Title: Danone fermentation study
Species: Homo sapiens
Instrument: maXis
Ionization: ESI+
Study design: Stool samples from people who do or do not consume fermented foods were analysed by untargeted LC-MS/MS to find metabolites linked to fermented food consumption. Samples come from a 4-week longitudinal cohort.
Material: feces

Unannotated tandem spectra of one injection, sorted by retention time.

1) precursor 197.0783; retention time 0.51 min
m_z: [197.0774, 191.0207, 179.0627, 172.9762, 169.0447, 155.0011, 151.0375, 137.0179, 119.9955, 114.0490]
intensity: [1.000, 0.087, 0.143, 0.106, 0.118, 0.096, 0.152, 0.081, 0.102, 0.087]

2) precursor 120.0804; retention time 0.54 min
m_z: [120.0791, 115.0040, 104.0127, 103.0529, 88.0205, 78.9840]
intensity: [1.000, 0.067, 0.083, 0.169, 0.092, 0.061]

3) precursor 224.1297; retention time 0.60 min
m_z: [224.1302, 221.0723, 188.0488, 166.0572, 165.0553, 147.0340, 146.9974, 121.0283, 120.0825, 83.0514]
intensity: [0.402, 0.054, 0.056, 0.083, 1.000, 0.054, 0.056, 0.219, 0.118, 0.058]

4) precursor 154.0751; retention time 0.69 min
m_z: [154.0757, 142.0609, 140.0604, 133.0198, 132.9612, 126.0573, 114.0436, 105.0323, 100.0309, 96.0337]
intensity: [1.000, 0.085, 0.075, 0.092, 0.080, 0.072, 0.133, 0.099, 0.072, 0.140]

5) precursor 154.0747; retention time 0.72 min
m_z: [154.0744, 144.0013, 134.0545, 131.9754, 114.0373, 111.0436, 105.0395, 103.0882, 96.0325, 79.0475]
intensity: [1.000, 0.061, 0.061, 0.089, 0.072, 0.081, 0.207, 0.049, 0.061, 0.047]

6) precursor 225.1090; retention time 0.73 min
m_z: [225.1082, 210.0377, 210.0126, 208.1273, 165.0539, 161.9661, 152.1125, 152.0643, 139.0533, 121.0268]
intensity: [0.513, 0.071, 0.071, 0.071, 1.000, 0.165, 0.079, 0.098, 0.071, 0.260]

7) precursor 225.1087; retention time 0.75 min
m_z: [225.1098, 214.0689, 208.0971, 206.0770, 184.9906, 165.0553, 156.9881, 130.0484, 121.0288, 105.0314]
intensity: [1.000, 0.084, 0.086, 0.065, 0.099, 0.633, 0.081, 0.065, 0.154, 0.068]

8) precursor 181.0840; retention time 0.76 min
m_z: [181.0842, 179.0392, 179.0168, 177.0224, 163.0352, 159.9731, 139.9627, 135.0691, 129.9763, 114.0442]
intensity: [1.000, 0.079, 0.071, 0.103, 0.096, 0.101, 0.091, 0.099, 0.103, 0.069]

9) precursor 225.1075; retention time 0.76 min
m_z: [225.1084, 221.0349, 202.9830, 182.0277, 179.9792, 165.0546, 165.0373, 160.1138, 131.9758, 126.0274]
intensity: [1.000, 0.127, 0.112, 0.096, 0.084, 0.121, 0.146, 0.109, 0.093, 0.112]

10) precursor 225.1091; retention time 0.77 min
m_z: [225.1091, 207.0684, 206.0770, 206.0447, 184.9734, 180.0616, 165.1192, 165.0594, 161.0620, 145.0455]
intensity: [1.000, 0.192, 0.245, 0.091, 0.094, 0.086, 0.097, 0.262, 0.103, 0.106]

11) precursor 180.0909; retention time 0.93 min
m_z: [180.0913, 171.0860, 171.0644, 162.0824, 161.0283, 151.0669, 133.0183, 127.0541, 127.0113, 119.0491]
intensity: [1.000, 0.848, 0.109, 0.072, 0.082, 0.094, 0.096, 0.072, 0.068, 0.059]

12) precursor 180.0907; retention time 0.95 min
m_z: [180.0908, 173.0466, 171.0851, 147.0343, 144.0628, 141.0223, 125.0967]
intensity: [1.000, 0.036, 0.679, 0.045, 0.050, 0.028, 0.075]
